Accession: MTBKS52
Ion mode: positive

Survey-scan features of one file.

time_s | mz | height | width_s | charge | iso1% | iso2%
258 | 598.404 | 3.1e1 | 4 | - | - | -
258 | 945.650 | 2.2e1 | 4 | - | - | -
259 | 636.241 | 1.6e1 | 5 | - | - | -
259 | 117.936 | 1.0e1 | 9 | - | - | -
259 | 279.171 | 2.6e1 | 3 | - | - | -
259 | 112.957 | 1.4e1 | 8 | - | - | -
259 | 110.018 | 1.0e1 | 5 | - | - | -
260 | 186.952 | 2.7e1 | 7 | - | - | -
260 | 112.014 | 1.0e1 | 11 | - | - | -
260 | 567.137 | 8.1e0 | 5 | - | - | -
261 | 169.977 | 1.5e1 | 5 | - | - | -
261 | 137.059 | 3.2e1 | 3 | - | - | -
261 | 579.161 | 2.7e1 | 3 | - | - | -
263 | 593.143 | 2.3e1 | 2 | - | - | -
263 | 105.033 | 4.1e1 | 3 | - | - | -
263 | 664.065 | 3.4e1 | 2 | - | - | -
263 | 461.192 | 2.2e1 | 5 | - | - | -
264 | 755.187 | 5.1e1 | 3 | - | - | -
264 | 197.082 | 3.7e1 | 3 | - | - | -
264 | 406.052 | 3.1e1 | 3 | - | - | -
264 | 141.091 | 3.9e1 | 4 | - | - | -
264 | 337.053 | 2.3e1 | 3 | - | - | -
264 | 772.194 | 1.5e1 | 3 | - | - | -
265 | 1381.354 | 3.8e1 | 2 | - | - | -
265 | 819.191 | 5.8e1 | 4 | 1 | 42 | -
265 | 647.152 | 5.4e1 | 4 | - | - | -
265 | 840.113 | 3.0e1 | 3 | - | - | -
265 | 648.146 | 2.4e1 | 2 | - | - | -
265 | 817.185 | 8.1e0 | 6 | - | - | -
266 | 785.162 | 2.8e1 | 2 | - | - | -
266 | 559.050 | 2.7e1 | 4 | - | - | -
267 | 158.004 | 1.9e1 | 5 | - | - | -
267 | 804.422 | 2.9e1 | 4 | - | - | -
267 | 593.146 | 1.9e1 | 5 | - | - | -
267 | 528.262 | 9.1e0 | 4 | - | - | -
268 | 579.170 | 5.3e1 | 5 | - | - | -
268 | 111.988 | 1.4e1 | 4 | - | - | -
268 | 159.963 | 9.1e0 | 8 | - | - | -
268 | 804.765 | 9.1e0 | 4 | - | - | -
269 | 736.736 | 3.2e1 | 3 | - | - | -
269 | 611.154 | 3.1e1 | 11 | - | - | -
269 | 737.413 | 2.6e1 | 5 | - | - | -
269 | 135.119 | 1.1e1 | 3 | - | - | -
270 | 113.964 | 5.7e1 | 22 | - | - | -
270 | 186.959 | 2.7e1 | 7 | - | - | -
270 | 578.159 | 1.1e1 | 4 | - | - | -
270 | 143.960 | 9.1e0 | 6 | - | - | -
271 | 801.212 | 6.3e1 | 4 | - | - | -
271 | 139.989 | 1.0e1 | 3 | - | - | -
271 | 716.126 | 1.8e1 | 4 | - | - | -
271 | 102.093 | 1.6e1 | 11 | - | - | -
272 | 332.216 | 3.8e1 | 3 | - | - | -
272 | 117.957 | 1.2e1 | 3 | - | - | -
273 | 115.967 | 1.4e1 | 4 | - | - | -
274 | 128.952 | 5.0e1 | 15 | - | - | -
275 | 565.168 | 1.6e1 | 3 | - | - | -
275 | 143.111 | 8.0e0 | 4 | - | - | -
275 | 788.197 | 5.5e1 | 4 | - | - | -
275 | 110.017 | 1.3e1 | 7 | - | - | -
277 | 111.983 | 1.9e1 | 4 | - | - | -
277 | 139.023 | 1.0e1 | 8 | - | - | -
278 | 370.246 | 4.3e1 | 3 | - | - | -
278 | 577.155 | 3.4e1 | 12 | - | - | -
279 | 316.064 | 3.8e1 | 4 | - | - | -
279 | 317.067 | 5.0e1 | 4 | - | - | -
279 | 137.060 | 3.9e1 | 2 | - | - | -
279 | 521.185 | 3.5e1 | 4 | - | - | -
279 | 321.066 | 1.1e1 | 3 | - | - | -
280 | 625.170 | 3.3e1 | 3 | - | - | -
280 | 654.130 | 1.9e1 | 3 | - | - | -
280 | 760.221 | 2.0e1 | 4 | - | - | -
280 | 359.140 | 1.7e1 | 3 | - | - | -
281 | 609.170 | 3.8e1 | 2 | - | - | -
281 | 113.964 | 5.1e1 | 6 | - | - | -
282 | 289.986 | 2.1e1 | 4 | - | - | -
282 | 111.984 | 1.6e1 | 9 | - | - | -
282 | 522.202 | 1.4e1 | 6 | - | - | -
282 | 361.156 | 8.1e0 | 3 | - | - | -
283 | 158.005 | 1.6e1 | 11 | - | - | -
284 | 832.222 | 1.1e1 | 2 | - | - | -
285 | 963.305 | 1.2e1 | 4 | - | - | -
286 | 130.965 | 4.6e1 | 36 | - | - | -
287 | 625.175 | 2.8e1 | 4 | - | - | -
287 | 578.147 | 1.4e1 | 4 | - | - | -
287 | 100.508 | 1.2e1 | 11 | - | - | -
287 | 112.015 | 2.0e1 | 4 | - | - | -
287 | 787.203 | 1.8e1 | 5 | - | - | -
288 | 115.967 | 1.6e1 | 9 | - | - | -
288 | 102.092 | 1.5e1 | 9 | - | - | -
288 | 110.017 | 2.0e1 | 6 | - | - | -
288 | 157.999 | 2.0e1 | 5 | - | - | -
289 | 577.154 | 5.2e1 | 11 | - | - | -
289 | 114.969 | 1.1e1 | 10 | - | - | -
289 | 113.963 | 5.6e1 | 9 | - | - | -
290 | 758.680 | 2.5e1 | 2 | - | - | -
290 | 139.986 | 1.1e1 | 4 | - | - | -
290 | 854.116 | 3.7e1 | 5 | - | - | -
290 | 463.112 | 1.7e1 | 7 | - | - | -
290 | 758.018 | 1.5e1 | 3 | - | - | -
291 | 147.044 | 6.3e1 | 4 | - | - | -
291 | 815.192 | 2.8e1 | 4 | - | - | -
291 | 812.658 | 2.1e1 | 3 | - | - | -
291 | 165.054 | 1.6e1 | 4 | - | - | -
291 | 678.077 | 2.7e1 | 5 | - | - | -
291 | 764.175 | 1.9e1 | 4 | - | - | -
291 | 195.063 | 1.5e1 | 4 | - | - | -
292 | 763.185 | 2.7e1 | 4 | - | - | -
292 | 398.550 | 1.1e1 | 4 | - | - | -
292 | 159.965 | 1.1e1 | 7 | - | - | -
292 | 795.125 | 6.4e1 | 4 | - | - | -
292 | 177.055 | 5.7e1 | 5 | - | - | -
292 | 1541.425 | 5.0e1 | 4 | - | - | -
292 | 1565.331 | 3.4e1 | 4 | - | - | -
292 | 797.658 | 3.1e1 | 3 | - | - | -
292 | 1264.348 | 1.8e1 | 2 | - | - | -
292 | 1597.344 | 1.6e1 | 3 | - | - | -
292 | 810.155 | 1.5e1 | 4 | - | - | -
293 | 793.188 | 4.8e1 | 5 | - | - | -
293 | 1595.329 | 3.6e1 | 2 | - | - | -
293 | 1564.292 | 3.0e1 | 3 | - | - | -
293 | 413.061 | 2.9e1 | 5 | - | - | -
293 | 783.165 | 2.3e1 | 3 | - | - | -
293 | 1256.242 | 1.3e1 | 3 | - | - | -
293 | 824.625 | 1.3e1 | 3 | - | - | -
293 | 786.190 | 1.2e1 | 4 | - | - | -
293 | 648.076 | 2.7e1 | 5 | - | - | -
293 | 809.135 | 2.2e1 | 4 | - | - | -
294 | 186.959 | 2.3e1 | 5 | - | - | -
295 | 657.191 | 3.0e1 | 3 | - | - | -
295 | 465.129 | 1.1e1 | 3 | - | - | -
296 | 851.258 | 3.2e1 | 3 | - | - | -
296 | 175.146 | 2.6e1 | 4 | - | - | -
296 | 597.276 | 2.3e1 | 4 | - | - | -
296 | 225.072 | 2.7e1 | 3 | - | - | -
296 | 514.144 | 1.3e1 | 4 | - | - | -
297 | 207.063 | 5.6e1 | 4 | 1 | 20 | -
297 | 578.154 | 2.1e1 | 5 | - | - | -
297 | 607.160 | 1.3e1 | 5 | - | - | -
298 | 579.162 | 4.9e1 | 4 | - | - | -
298 | 139.981 | 9.1e0 | 7 | - | - | -
299 | 158.001 | 1.4e1 | 5 | - | - | -
299 | 700.184 | 1.7e1 | 3 | - | - | -
300 | 112.961 | 1.7e1 | 4 | - | - | -
300 | 831.216 | 1.1e1 | 5 | - | - | -
300 | 171.998 | 1.0e1 | 9 | - | - | -
300 | 139.987 | 1.2e1 | 5 | - | - | -
301 | 145.929 | 1.2e1 | 4 | - | - | -
301 | 569.306 | 6.6e1 | 4 | 2 | 71 | -
301 | 141.958 | 5.0e1 | 49 | - | - | -
301 | 510.227 | 3.5e1 | 4 | - | - | -
302 | 141.961 | 4.6e1 | 6 | - | - | -
302 | 565.153 | 1.3e1 | 3 | - | - | -
302 | 467.046 | 8.1e0 | 5 | - | - | -
303 | 130.967 | 4.7e1 | 23 | - | - | -
303 | 186.956 | 3.1e1 | 9 | - | - | -
303 | 540.269 | 1.8e1 | 5 | - | - | -
303 | 219.139 | 4.5e1 | 3 | - | - | -
303 | 341.138 | 2.0e1 | 3 | - | - | -
304 | 589.181 | 2.4e1 | 4 | - | - | -
304 | 624.252 | 1.2e1 | 6 | - | - | -
305 | 143.958 | 1.3e1 | 6 | - | - | -
306 | 756.214 | 8.6e0 | 5 | - | - | -
306 | 447.176 | 4.1e1 | 2 | - | - | -
306 | 186.952 | 3.3e1 | 13 | - | - | -
306 | 127.039 | 1.7e1 | 3 | - | - | -
306 | 425.186 | 1.5e1 | 3 | - | - | -
307 | 102.090 | 1.4e1 | 8 | - | - | -
307 | 112.959 | 1.3e1 | 6 | - | - | -
307 | 145.045 | 8.1e0 | 4 | - | - | -
307 | 201.002 | 8.1e0 | 5 | - | - | -
307 | 351.074 | 1.1e1 | 4 | - | - | -
307 | 102.015 | 1.1e1 | 4 | - | - | -
308 | 569.186 | 2.6e1 | 4 | - | - | -
308 | 788.204 | 2.0e1 | 3 | - | - | -
309 | 595.163 | 6.2e1 | 18 | - | - | -
309 | 156.970 | 1.0e1 | 4 | - | - | -
310 | 588.325 | 2.1e1 | 5 | - | - | -
310 | 154.994 | 1.8e1 | 4 | - | - | -
310 | 825.123 | 8.1e0 | 4 | - | - | -
312 | 539.262 | 5.3e1 | 4 | - | - | -
312 | 169.978 | 1.4e1 | 6 | - | - | -
312 | 158.003 | 1.3e1 | 4 | - | - | -
312 | 578.140 | 1.0e1 | 4 | - | - | -
312 | 315.227 | 2.1e1 | 4 | - | - | -
312 | 786.716 | 1.2e1 | 4 | - | - | -
312 | 102.012 | 9.1e0 | 4 | - | - | -
312 | 656.172 | 8.4e0 | 4 | - | - | -
312 | 117.936 | 8.3e0 | 4 | - | - | -
313 | 742.209 | 1.3e1 | 4 | - | - | -
313 | 191.139 | 1.5e1 | 4 | - | - | -
313 | 743.212 | 1.5e1 | 2 | - | - | -
314 | 331.074 | 1.8e1 | 3 | - | - | -
314 | 110.019 | 1.6e1 | 7 | - | - | -
314 | 128.950 | 5.3e1 | 14 | - | - | -
314 | 801.232 | 1.4e1 | 3 | - | - | -
315 | 105.033 | 1.4e1 | 3 | - | - | -
315 | 115.963 | 1.3e1 | 8 | - | - | -
315 | 111.976 | 1.3e1 | 4 | - | - | -
316 | 130.967 | 5.3e1 | 11 | - | - | -
316 | 522.237 | 5.1e1 | 4 | - | - | -
